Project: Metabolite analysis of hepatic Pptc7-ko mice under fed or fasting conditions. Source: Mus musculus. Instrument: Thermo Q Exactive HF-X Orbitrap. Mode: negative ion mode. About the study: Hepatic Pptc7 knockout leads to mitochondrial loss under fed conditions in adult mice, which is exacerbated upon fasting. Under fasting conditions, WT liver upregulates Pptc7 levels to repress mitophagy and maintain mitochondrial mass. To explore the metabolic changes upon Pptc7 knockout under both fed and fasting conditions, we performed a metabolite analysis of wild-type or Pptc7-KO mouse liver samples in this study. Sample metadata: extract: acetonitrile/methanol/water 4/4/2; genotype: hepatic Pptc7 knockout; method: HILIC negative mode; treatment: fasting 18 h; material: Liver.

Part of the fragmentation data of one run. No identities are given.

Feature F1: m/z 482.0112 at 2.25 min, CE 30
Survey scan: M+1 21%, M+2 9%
intense: 134.0464. moderate: 214.9139, 232.9246, 328.9459, 482.0112. faint: 298.9356, 310.9350, 346.9564, 464.0004.

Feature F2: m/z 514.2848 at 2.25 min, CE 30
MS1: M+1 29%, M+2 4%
intense: 514.2850. faint: 513.5365.

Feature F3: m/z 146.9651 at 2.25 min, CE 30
intense: 61.9874. faint: 80.0326.

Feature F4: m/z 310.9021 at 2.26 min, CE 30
intense: 274.8813, 292.8919.

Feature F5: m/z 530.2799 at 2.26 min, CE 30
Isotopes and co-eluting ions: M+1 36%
intense: 530.2800. faint: 121.1160, 122.9749, 226.8748, 303.1409, 310.0629, 320.0255, 412.8225, 413.8254, 512.7853.

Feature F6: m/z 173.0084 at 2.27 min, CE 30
intense: 154.9467.

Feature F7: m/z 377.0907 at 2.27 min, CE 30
intense: 61.9873, 274.8805, 277.8766, 295.8875, 314.8739, 317.8696. moderate: 74.0236, 96.9591, 124.0064, 160.8148, 172.0974, 194.9391, 243.0179, 244.0213, 249.1181, 254.1666, 261.3295, 276.8771, 281.2482, 282.2520, 292.8912, 293.1794, 294.8879, 316.8709, 330.2304, 335.8827, 360.1486, 372.8660.

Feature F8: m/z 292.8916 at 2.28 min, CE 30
intense: 274.8812. moderate: 232.9247, 292.8918.

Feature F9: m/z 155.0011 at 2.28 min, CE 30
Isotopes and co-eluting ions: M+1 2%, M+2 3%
intense: 59.0128. moderate: 136.9360.

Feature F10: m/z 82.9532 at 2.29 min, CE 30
intense: 82.9532. faint: 66.9582.

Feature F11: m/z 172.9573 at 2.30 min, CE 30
intense: 154.9467. moderate: 172.9574.

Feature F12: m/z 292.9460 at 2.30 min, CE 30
intense: 274.8814. moderate: 232.9248.

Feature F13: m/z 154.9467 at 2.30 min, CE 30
intense: 59.0128, 154.9468. faint: 136.9361.

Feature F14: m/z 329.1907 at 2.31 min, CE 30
intense: 61.9873. faint: 329.1922.

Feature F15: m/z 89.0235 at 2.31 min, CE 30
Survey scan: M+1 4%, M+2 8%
intense: 89.0235. faint: 60.9923, 71.0129, 74.0888, 87.0078.

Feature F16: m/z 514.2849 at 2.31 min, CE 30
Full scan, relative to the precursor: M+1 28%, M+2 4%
intense: 514.2849. faint: 513.5363.

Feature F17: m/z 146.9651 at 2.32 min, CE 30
intense: 61.9873. faint: 57.9746, 59.0128, 64.0123, 84.0132, 97.0582, 146.9649.

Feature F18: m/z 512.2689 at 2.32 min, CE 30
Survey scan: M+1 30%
intense: 512.2694. faint: 412.8259, 434.8069.

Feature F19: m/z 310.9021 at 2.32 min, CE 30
intense: 274.8812, 292.8917.

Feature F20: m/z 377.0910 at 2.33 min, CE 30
intense: 61.9874, 274.8808, 277.8768, 295.8877, 314.8735, 317.8698. moderate: 85.9558, 96.9593, 111.0189, 121.1180, 124.0066, 172.0975, 194.9393, 217.2386, 236.8706, 243.0182, 244.0217, 275.8802, 276.8787, 282.2524, 292.8917, 293.1799, 294.8898, 314.9381, 316.8717, 335.8814, 354.8663, 360.1497.

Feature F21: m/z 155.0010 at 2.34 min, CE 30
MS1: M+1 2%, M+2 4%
intense: 59.0128. moderate: 136.9360. faint: 58.9835.

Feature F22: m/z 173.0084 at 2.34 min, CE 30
intense: 154.9467.

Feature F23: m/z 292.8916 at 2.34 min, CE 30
intense: 274.8812. moderate: 232.9247, 292.8918.

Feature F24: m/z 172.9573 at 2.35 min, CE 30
intense: 154.9467. moderate: 172.9574.

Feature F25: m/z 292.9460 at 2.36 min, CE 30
intense: 274.8812. moderate: 232.9247.

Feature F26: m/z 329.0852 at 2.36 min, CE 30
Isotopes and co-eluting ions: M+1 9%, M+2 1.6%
intense: 61.9873.

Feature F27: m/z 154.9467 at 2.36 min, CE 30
intense: 59.0128, 154.9467. moderate: 136.9359.

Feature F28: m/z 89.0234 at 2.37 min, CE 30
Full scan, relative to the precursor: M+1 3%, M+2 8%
intense: 89.0235. faint: 71.0129, 87.0079.

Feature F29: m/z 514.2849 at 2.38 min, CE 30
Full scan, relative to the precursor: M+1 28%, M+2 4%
intense: 514.2846. faint: 513.5286.

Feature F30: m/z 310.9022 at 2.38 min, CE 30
intense: 274.8811, 292.8916.
